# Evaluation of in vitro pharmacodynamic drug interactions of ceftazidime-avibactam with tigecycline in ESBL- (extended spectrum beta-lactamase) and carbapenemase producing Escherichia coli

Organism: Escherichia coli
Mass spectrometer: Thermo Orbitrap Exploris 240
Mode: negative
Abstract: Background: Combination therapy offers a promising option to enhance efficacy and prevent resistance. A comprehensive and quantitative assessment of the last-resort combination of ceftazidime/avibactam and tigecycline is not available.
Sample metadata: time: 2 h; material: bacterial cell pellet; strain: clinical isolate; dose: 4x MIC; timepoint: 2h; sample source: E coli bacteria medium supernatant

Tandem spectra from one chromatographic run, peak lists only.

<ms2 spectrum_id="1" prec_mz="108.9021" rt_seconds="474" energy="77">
<MZ>43.589 44.898 47.096 47.796 51.700 54.965 108.903</MZ>
<I>416 446 501 391 387 442 1000</I>
</ms2>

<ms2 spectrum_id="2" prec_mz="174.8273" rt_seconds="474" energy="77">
<MZ>43.427 43.933 53.097 78.690 103.913 174.829</MZ>
<I>58 55 49 61 56 1000</I>
</ms2>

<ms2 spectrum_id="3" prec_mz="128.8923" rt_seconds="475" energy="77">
<MZ>128.867 128.892</MZ>
<I>10 1000</I>
</ms2>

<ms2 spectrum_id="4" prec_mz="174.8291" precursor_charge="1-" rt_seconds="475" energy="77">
<MZ>42.111 48.766 87.686 130.630 174.828</MZ>
<I>56 54 51 63 1000</I>
</ms2>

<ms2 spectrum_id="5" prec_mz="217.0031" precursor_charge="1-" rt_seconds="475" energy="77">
<MZ>54.771 59.014 71.853 90.412 111.245 174.993</MZ>
<I>65 1000 78 71 60 277</I>
</ms2>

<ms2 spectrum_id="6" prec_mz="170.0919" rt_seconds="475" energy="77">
<MZ>118.155 132.868 134.866 153.065 170.093</MZ>
<I>224 284 601 1000 431</I>
</ms2>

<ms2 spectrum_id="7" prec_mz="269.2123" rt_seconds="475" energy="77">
<MZ>90.816 269.213</MZ>
<I>134 1000</I>
</ms2>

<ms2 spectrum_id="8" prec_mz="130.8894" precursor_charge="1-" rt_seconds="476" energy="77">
<MZ>87.045 130.889</MZ>
<I>12 1000</I>
</ms2>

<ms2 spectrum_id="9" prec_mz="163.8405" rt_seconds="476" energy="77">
<MZ>51.334 58.612 59.732 94.606 101.458 163.840</MZ>
<I>19 21 20 20 18 1000</I>
</ms2>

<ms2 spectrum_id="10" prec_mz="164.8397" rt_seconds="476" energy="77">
<MZ>47.046 47.942 69.902 164.838</MZ>
<I>22 24 24 1000</I>
</ms2>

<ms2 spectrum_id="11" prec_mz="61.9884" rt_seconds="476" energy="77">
<MZ>45.994 61.988</MZ>
<I>65 1000</I>
</ms2>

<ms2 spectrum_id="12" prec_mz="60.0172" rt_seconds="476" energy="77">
<MZ>60.017</MZ>
<I>1000</I>
</ms2>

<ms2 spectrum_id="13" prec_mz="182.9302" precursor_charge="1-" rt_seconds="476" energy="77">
<MZ>45.994 61.988 182.930</MZ>
<I>32 1000 220</I>
</ms2>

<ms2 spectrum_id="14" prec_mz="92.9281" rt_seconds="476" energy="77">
<MZ>50.486 70.516 80.674 82.165 92.928</MZ>
<I>35 44 38 35 1000</I>
</ms2>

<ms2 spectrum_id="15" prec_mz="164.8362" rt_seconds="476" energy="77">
<MZ>42.043 56.705 93.749 164.838</MZ>
<I>24 22 23 1000</I>
</ms2>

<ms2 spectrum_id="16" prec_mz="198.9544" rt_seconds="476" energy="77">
<MZ>47.455 54.165 56.866 59.502 61.261 81.718 117.418 180.945 198.955</MZ>
<I>140 157 132 145 169 148 156 344 1000</I>
</ms2>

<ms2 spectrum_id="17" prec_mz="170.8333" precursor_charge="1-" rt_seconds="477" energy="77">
<MZ>60.901 127.076 128.900 170.833</MZ>
<I>10 19 17 1000</I>
</ms2>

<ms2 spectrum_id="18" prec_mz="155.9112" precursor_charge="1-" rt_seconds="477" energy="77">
<MZ>45.994 61.988 155.911</MZ>
<I>35 1000 334</I>
</ms2>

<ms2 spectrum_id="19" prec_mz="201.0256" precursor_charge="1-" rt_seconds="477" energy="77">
<MZ>59.014 74.002 131.898 157.036 201.026</MZ>
<I>1000 28 23 63 52</I>
</ms2>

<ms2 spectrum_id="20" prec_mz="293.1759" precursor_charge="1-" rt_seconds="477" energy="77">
<MZ>65.094 71.014 118.086 192.117 214.915 220.147 221.155 236.105 246.094 253.752 274.881</MZ>
<I>57 61 64 76 65 524 1000 425 59 56 116</I>
</ms2>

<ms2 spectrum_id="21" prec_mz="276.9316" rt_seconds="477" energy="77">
<MZ>125.021 214.914 240.912 258.923 276.933</MZ>
<I>172 251 292 1000 739</I>
</ms2>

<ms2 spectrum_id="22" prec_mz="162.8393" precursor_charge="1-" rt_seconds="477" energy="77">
<MZ>162.840</MZ>
<I>1000</I>
</ms2>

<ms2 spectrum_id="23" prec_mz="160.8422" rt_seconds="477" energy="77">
<MZ>61.988 63.577 116.929 122.781 160.842</MZ>
<I>36 15 13 11 1000</I>
</ms2>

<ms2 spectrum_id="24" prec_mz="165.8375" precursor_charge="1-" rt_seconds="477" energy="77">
<MZ>59.536 71.741 76.115 96.939 144.257 165.838</MZ>
<I>21 22 24 21 21 1000</I>
</ms2>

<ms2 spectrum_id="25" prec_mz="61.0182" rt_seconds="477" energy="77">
<MZ>57.006 61.018</MZ>
<I>6 1000</I>
</ms2>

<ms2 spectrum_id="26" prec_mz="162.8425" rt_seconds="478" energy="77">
<MZ>83.022 162.840</MZ>
<I>6 1000</I>
</ms2>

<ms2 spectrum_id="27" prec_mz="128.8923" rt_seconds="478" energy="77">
<MZ>42.930 86.486 114.167 128.892</MZ>
<I>11 11 10 1000</I>
</ms2>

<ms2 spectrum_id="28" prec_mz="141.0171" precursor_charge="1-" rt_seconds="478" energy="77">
<MZ>59.014</MZ>
<I>1000</I>
</ms2>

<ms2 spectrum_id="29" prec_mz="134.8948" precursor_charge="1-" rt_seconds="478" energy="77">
<MZ>54.966 95.083 99.926 134.895</MZ>
<I>8 9 153 1000</I>
</ms2>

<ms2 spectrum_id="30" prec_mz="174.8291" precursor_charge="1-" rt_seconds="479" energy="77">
<MZ>42.600 105.597 174.828</MZ>
<I>20 22 1000</I>
</ms2>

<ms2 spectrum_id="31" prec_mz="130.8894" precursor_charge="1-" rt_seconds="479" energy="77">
<MZ>61.989 123.931 124.027 130.889</MZ>
<I>22 12 12 1000</I>
</ms2>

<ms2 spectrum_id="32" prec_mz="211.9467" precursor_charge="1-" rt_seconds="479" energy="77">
<MZ>61.988 63.993 211.947</MZ>
<I>1000 41 145</I>
</ms2>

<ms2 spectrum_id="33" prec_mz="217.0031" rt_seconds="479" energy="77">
<MZ>59.014 61.988 174.992 217.004</MZ>
<I>1000 27 261 66</I>
</ms2>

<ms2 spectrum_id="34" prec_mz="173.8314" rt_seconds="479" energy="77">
<MZ>42.599 47.915 49.394 50.257 51.695 56.783 95.149 173.831</MZ>
<I>149 135 144 151 119 150 155 1000</I>
</ms2>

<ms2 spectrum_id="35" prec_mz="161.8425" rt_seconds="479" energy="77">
<MZ>46.901 61.989 88.369 106.620 115.288 161.843</MZ>
<I>124 401 156 123 127 1000</I>
</ms2>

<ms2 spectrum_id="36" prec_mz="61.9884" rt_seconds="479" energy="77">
<MZ>45.994 61.988</MZ>
<I>64 1000</I>
</ms2>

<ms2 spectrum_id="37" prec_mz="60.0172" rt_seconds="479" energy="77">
<MZ>60.017</MZ>
<I>1000</I>
</ms2>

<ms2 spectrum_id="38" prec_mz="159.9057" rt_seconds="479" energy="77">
<MZ>61.988 103.952 159.906</MZ>
<I>1000 38 338</I>
</ms2>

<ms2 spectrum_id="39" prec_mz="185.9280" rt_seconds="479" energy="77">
<MZ>45.040 59.950 61.988 139.874 159.887 185.928</MZ>
<I>45 45 1000 42 44 168</I>
</ms2>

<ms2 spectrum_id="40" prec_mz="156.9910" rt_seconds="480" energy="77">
<MZ>59.014 61.988 112.923</MZ>
<I>954 1000 89</I>
</ms2>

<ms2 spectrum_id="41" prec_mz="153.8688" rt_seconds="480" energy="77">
<MZ>43.334 48.000 121.701 135.799 153.869</MZ>
<I>41 273 46 41 1000</I>
</ms2>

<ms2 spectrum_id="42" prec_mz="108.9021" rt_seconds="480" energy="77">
<MZ>43.160 67.030 108.902</MZ>
<I>595 577 1000</I>
</ms2>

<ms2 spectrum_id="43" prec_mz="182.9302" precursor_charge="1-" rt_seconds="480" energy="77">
<MZ>45.994 61.988 182.930</MZ>
<I>27 1000 269</I>
</ms2>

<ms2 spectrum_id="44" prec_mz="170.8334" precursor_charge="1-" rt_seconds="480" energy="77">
<MZ>118.059 127.077 170.834</MZ>
<I>7 13 1000</I>
</ms2>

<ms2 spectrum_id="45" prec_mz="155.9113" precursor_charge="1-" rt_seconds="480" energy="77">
<MZ>45.994 61.988 155.911</MZ>
<I>29 1000 307</I>
</ms2>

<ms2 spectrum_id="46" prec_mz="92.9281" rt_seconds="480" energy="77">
<MZ>63.313 77.533 79.989 92.928</MZ>
<I>70 79 80 1000</I>
</ms2>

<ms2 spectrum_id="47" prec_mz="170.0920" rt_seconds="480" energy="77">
<MZ>72.009 134.866 153.066 170.093</MZ>
<I>504 956 1000 417</I>
</ms2>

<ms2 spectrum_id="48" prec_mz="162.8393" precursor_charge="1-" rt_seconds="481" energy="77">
<MZ>52.910 151.003 158.005 162.840</MZ>
<I>8 9 7 1000</I>
</ms2>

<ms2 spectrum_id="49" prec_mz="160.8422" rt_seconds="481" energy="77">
<MZ>41.582 42.137 48.688 49.756 61.988 83.702 90.777 100.020 160.842</MZ>
<I>12 11 13 12 12 12 13 11 1000</I>
</ms2>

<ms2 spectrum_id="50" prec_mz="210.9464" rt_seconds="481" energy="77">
<MZ>61.988 62.986 210.950</MZ>
<I>1000 23 147</I>
</ms2>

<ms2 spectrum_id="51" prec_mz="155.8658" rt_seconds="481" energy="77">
<MZ>61.988 86.865 155.866</MZ>
<I>1000 27 326</I>
</ms2>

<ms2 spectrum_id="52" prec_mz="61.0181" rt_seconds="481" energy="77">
<MZ>61.018</MZ>
<I>1000</I>
</ms2>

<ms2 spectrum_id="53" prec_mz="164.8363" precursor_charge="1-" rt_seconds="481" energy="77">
<MZ>46.886 65.318 72.059 81.543 86.834 123.787 126.284 132.116</MZ>
<I>808 906 862 1000 802 910 937 875</I>
</ms2>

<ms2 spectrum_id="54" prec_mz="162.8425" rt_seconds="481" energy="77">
<MZ>61.988 87.942 121.961 162.839</MZ>
<I>28 19 18 1000</I>
</ms2>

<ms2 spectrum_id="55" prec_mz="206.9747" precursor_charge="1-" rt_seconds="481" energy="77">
<MZ>47.685 61.988 113.400</MZ>
<I>130 1000 149</I>
</ms2>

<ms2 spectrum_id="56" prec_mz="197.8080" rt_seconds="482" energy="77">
<MZ>61.988 160.842 162.839 197.808</MZ>
<I>182 365 1000 561</I>
</ms2>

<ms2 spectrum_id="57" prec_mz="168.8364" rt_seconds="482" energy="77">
<MZ>63.667 114.132 132.956 138.493 168.836</MZ>
<I>11 10 12 11 1000</I>
</ms2>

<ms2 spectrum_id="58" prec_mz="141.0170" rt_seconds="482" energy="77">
<MZ>59.014</MZ>
<I>1000</I>
</ms2>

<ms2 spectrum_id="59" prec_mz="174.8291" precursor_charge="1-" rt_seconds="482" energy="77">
<MZ>42.993 59.014 72.060 111.891 160.912 174.828</MZ>
<I>23 24 21 20 22 1000</I>
</ms2>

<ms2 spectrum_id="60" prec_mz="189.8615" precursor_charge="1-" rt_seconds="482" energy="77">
<MZ>61.988 73.923 143.867 177.177 189.864</MZ>
<I>767 138 1000 127 136</I>
</ms2>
